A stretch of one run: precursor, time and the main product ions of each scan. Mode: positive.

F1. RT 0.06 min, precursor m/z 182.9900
113.964 / 100 | 140.951 / 57 | 139.982 / 53 | 72.937 / 49 | 131.974 / 46 | 155.975 / 43 | 116.966 / 40 | 90.947 / 30 | 159.969 / 25 | 141.959 / 14 | 102.948 / 12 | 148.978 / 10 | 132.958 / 8 | 146.974 / 8 | 108.958 / 7 | 118.967 / 7 | 177.957 / 7 | 119.951 / 6

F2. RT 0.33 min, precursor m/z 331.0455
287.055 / 100 | 243.065 / 74 | 225.055 / 70 | 331.048 / 61 | 56.965 / 46 | 269.044 / 42 | 305.065 / 34 | 199.075 / 25 | 261.075 / 15 | 164.023 / 13 | 125.107 / 11 | 142.017 / 11 | 217.086 / 10 | 201.054 / 9 | 231.065 / 8 | 144.033 / 8 | 72.960 / 7 | 200.023 / 7

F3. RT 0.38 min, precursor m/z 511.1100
331.045 / 100 | 287.054 / 37 | 243.066 / 29 | 225.055 / 16 | 305.066 / 15 | 269.045 / 14 | 175.118 / 8

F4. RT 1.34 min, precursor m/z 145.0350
122.019 / 100 | 118.065 / 27 | 84.960 / 17 | 97.007 / 10

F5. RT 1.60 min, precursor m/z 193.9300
135.044 / 100 | 58.066 / 25 | 188.924 / 7 | 138.020 / 4 | 193.930 / 4

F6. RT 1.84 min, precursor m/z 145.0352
122.019 / 100 | 84.960 / 15 | 97.008 / 11

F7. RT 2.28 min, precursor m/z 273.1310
273.131 / 100 | 58.065 / 37 | 81.070 / 13 | 54.990 / 6 | 112.103 / 6

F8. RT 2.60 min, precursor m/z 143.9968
84.960 / 100 | 122.019 / 66 | 120.023 / 46 | 102.970 / 23 | 97.007 / 17 | 120.981 / 12 | 102.948 / 5

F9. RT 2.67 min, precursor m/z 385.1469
385.148 / 100 | 220.134 / 15 | 192.109 / 9 | 136.991 / 8

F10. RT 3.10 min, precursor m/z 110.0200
87.004 / 100 | 96.009 / 17 | 67.055 / 9

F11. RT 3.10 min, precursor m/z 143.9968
84.960 / 100 | 122.019 / 93 | 120.024 / 63 | 97.007 / 26 | 102.970 / 22 | 120.981 / 13 | 121.966 / 8 | 79.018 / 6

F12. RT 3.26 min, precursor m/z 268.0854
245.069 / 100 | 227.058 / 45 | 263.080 / 42 | 227.023 / 8 | 171.033 / 8 | 154.107 / 6 | 220.254 / 6 | 165.863 / 5 | 85.963 / 5

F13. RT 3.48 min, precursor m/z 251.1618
251.161 / 100 | 229.074 / 4 | 89.906 / 3 | 193.166 / 3

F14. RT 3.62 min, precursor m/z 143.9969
122.019 / 100 | 84.960 / 93 | 120.024 / 49 | 102.970 / 26 | 97.008 / 21 | 120.981 / 11 | 121.966 / 11 | 79.018 / 6

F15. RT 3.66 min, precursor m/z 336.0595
336.064 / 100 | 318.206 / 34 | 289.746 / 27 | 195.169 / 27 | 164.807 / 23 | 75.024 / 23 | 218.979 / 21 | 98.116 / 20

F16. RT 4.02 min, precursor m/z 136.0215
136.021 / 100 | 95.085 / 3 | 107.049 / 2 | 107.085 / 2 | 91.054 / 2 | 66.057 / 2 | 95.074 / 2 | 56.965 / 1

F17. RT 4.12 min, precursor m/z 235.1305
235.131 / 100 | 211.940 / 37 | 189.043 / 33 | 151.075 / 30 | 193.930 / 18 | 102.055 / 14 | 171.033 / 13 | 188.925 / 12 | 221.074 / 8

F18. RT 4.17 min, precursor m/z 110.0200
87.004 / 100 | 96.009 / 13 | 67.055 / 5

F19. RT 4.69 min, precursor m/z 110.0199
87.004 / 100 | 67.055 / 17 | 96.009 / 15 | 77.999 / 8 | 81.070 / 4

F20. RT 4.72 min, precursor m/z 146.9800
123.964 / 100 | 124.015 / 21 | 64.928 / 18 | 119.085 / 9 | 105.954 / 9 | 105.071 / 6 | 122.019 / 4

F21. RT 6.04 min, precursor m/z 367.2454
367.246 / 100 | 264.988 / 19 | 324.002 / 17 | 348.788 / 3 | 265.311 / 3 | 196.999 / 3 | 109.990 / 3

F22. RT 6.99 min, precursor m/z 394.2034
371.188 / 100 | 353.177 / 43 | 351.161 / 12 | 372.190 / 11

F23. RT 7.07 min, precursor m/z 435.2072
371.188 / 100 | 353.176 / 50 | 412.190 / 12 | 346.156 / 6 | 178.948 / 6 | 378.223 / 5 | 209.808 / 5 | 136.854 / 5 | 343.262 / 5 | 108.026 / 4 | 73.093 / 4

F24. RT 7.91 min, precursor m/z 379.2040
315.161 / 100 | 333.171 / 45 | 295.136 / 27 | 293.119 / 24 | 313.145 / 19 | 297.149 / 5 | 337.170 / 5 | 316.164 / 5 | 72.937 / 5 | 180.944 / 4

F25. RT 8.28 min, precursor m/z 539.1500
475.108 / 100 | 457.096 / 30 | 419.117 / 23 | 493.117 / 20 | 347.188 / 14 | 329.176 / 9 | 226.894 / 7 | 309.150 / 7 | 476.109 / 7 | 327.160 / 6 | 431.118 / 5 | 355.792 / 4 | 230.971 / 4 | 74.017 / 4

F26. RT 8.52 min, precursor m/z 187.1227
187.122 / 100 | 88.022 / 3 | 122.964 / 1 | 83.086 / 1

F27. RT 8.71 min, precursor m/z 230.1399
230.139 / 100 | 148.086 / 9 | 226.788 / 9 | 224.241 / 7 | 162.796 / 7 | 162.085 / 7 | 63.014 / 7

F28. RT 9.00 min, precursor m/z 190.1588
190.159 / 100 | 149.023 / 18 | 107.061 / 3 | 104.123 / 2 | 67.967 / 2

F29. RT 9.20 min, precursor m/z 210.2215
210.222 / 100 | 128.951 / 57 | 146.962 / 43 | 152.007 / 9 | 137.134 / 8 | 168.075 / 5 | 105.004 / 5 | 130.030 / 5

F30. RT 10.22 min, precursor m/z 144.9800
121.966 / 100 | 62.929 / 21 | 103.956 / 11

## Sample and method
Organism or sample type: Rattus norvegicus
Acquired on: Q Exactive
Preparation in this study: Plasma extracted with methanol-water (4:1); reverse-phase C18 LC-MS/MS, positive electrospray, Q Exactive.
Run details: treatment: control diet; latitude and longitude as deposited: 40.10 N, 102.50 W; extract: methanol-water (4:1); material: blood plasma; time: day 60; method: C18 reverse phase, positive mode, Q Exactive; strain: Sprague-Dawley; light cycle: circadian disruption
Project: ONR Primary - Rat - plasma
Tags: GNPS, ONR, sleep, metabolomics
Repository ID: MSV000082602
